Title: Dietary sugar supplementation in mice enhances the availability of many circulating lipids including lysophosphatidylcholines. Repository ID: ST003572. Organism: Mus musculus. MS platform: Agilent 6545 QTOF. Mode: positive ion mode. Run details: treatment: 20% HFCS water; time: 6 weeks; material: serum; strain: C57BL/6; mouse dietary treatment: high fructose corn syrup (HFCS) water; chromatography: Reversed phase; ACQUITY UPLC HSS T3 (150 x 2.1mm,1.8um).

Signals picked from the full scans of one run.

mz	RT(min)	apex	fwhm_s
239.2	24.89	4.7e2	4
834.8	24.90	6.6e2	5
1015.0	24.91	2.4e3	6
923.8	24.91	1.8e3	5
1035.0	24.91	5.3e2	8
645.6	24.91	3.5e2	3
922.9	24.91	3.4e2	3
1029.0	24.92	7.4e2	8
901.9	24.92	7.0e2	5
899.8	24.92	3.7e2	3
876.8	24.92	4.9e2	4
970.9	24.92	4.9e2	6
478.4	24.92	4.5e2	51
875.8	24.93	8.6e2	6
971.9	24.93	5.4e2	5
565.6	24.93	5.3e2	3
619.6	24.94	1.7e3	5
897.8	24.94	1.4e3	5
593.6	24.94	1.3e3	5
1085.0	24.94	8.2e2	6
591.6	24.94	8.1e2	6
671.7	24.95	8.4e2	5
1030.0	24.95	5.1e2	10
529.4	24.95	5.0e2	13
993.9	24.95	4.5e2	5
301.3	24.95	3.8e2	4
1099.0	24.95	3.8e2	4
950.9	24.95	3.3e2	6
1059.0	24.96	1.7e3	6
936.9	24.96	9.9e2	5
866.9	24.96	9.7e2	5
1047.0	24.97	6.0e2	11
482.4	24.97	4.8e2	19
1033.0	24.97	1.3e3	6
874.9	24.97	5.7e2	5
239.2	24.97	4.0e2	4
765.6	24.98	4.5e2	56
1073.0	24.99	7.9e2	8
848.8	24.99	4.7e2	5
994.9	25.00	4.3e2	3
932.9	25.02	1.5e3	5
257.3	25.02	3.3e2	4
906.9	25.02	1.8e3	5
697.7	25.04	8.7e2	8
529.4	25.04	4.1e2	4
936.6	25.04	4.1e2	29
863.9	25.05	6.1e2	7
515.4	25.06	1.0e3	15
696.7	25.07	1.5e3	8
239.2	25.07	4.8e2	14
862.9	25.07	1.1e3	7
958.9	25.07	5.0e2	9
888.9	25.09	6.1e2	6
972.9	25.10	2.1e3	6
1057.0	25.10	5.0e2	6
960.0	25.10	4.5e2	4
1031.0	25.11	2.2e3	5
1043.0	25.11	1.4e3	6
929.9	25.11	5.0e2	2
473.4	25.11	3.8e2	4
951.9	25.11	9.9e2	5
932.9	25.11	4.5e2	3
889.9	25.11	4.3e2	6
621.6	25.11	3.9e2	3
482.4	25.11	3.8e2	13
1006.0	25.12	1.4e3	6
619.6	25.12	7.7e2	4
903.9	25.13	5.4e2	5
647.6	25.13	4.7e2	5
925.9	25.14	7.4e2	5
161.1	25.14	4.9e2	3
864.5	25.14	3.5e2	12
1005.0	25.15	1.8e3	6
670.7	25.16	1.7e3	4
515.4	25.16	9.9e2	4
1195.1	25.16	8.6e2	5
1087.0	25.16	7.7e2	4
429.4	25.18	4.9e2	23
876.9	25.20	3.6e2	3
960.9	25.21	6.7e2	5
529.4	25.21	6.4e2	14
488.4	25.21	3.3e2	4
934.9	25.22	9.1e2	5
700.4	25.26	3.4e2	4
515.4	25.29	1.2e3	9
1071.0	25.29	4.4e2	6
1001.0	25.30	7.3e2	5
473.4	25.30	4.2e2	14
974.9	25.31	2.2e3	5
1045.0	25.31	1.7e3	5
672.4	25.31	4.4e2	15
1059.0	25.32	5.5e2	5
948.9	25.33	1.3e3	5
1033.0	25.33	4.7e2	5
950.9	25.34	4.3e2	3
1019.0	25.35	9.8e2	5
1263.2	25.36	8.3e2	5
526.4	25.38	3.9e2	29
810.6	25.45	3.4e2	3
283.3	25.50	1.2e3	8
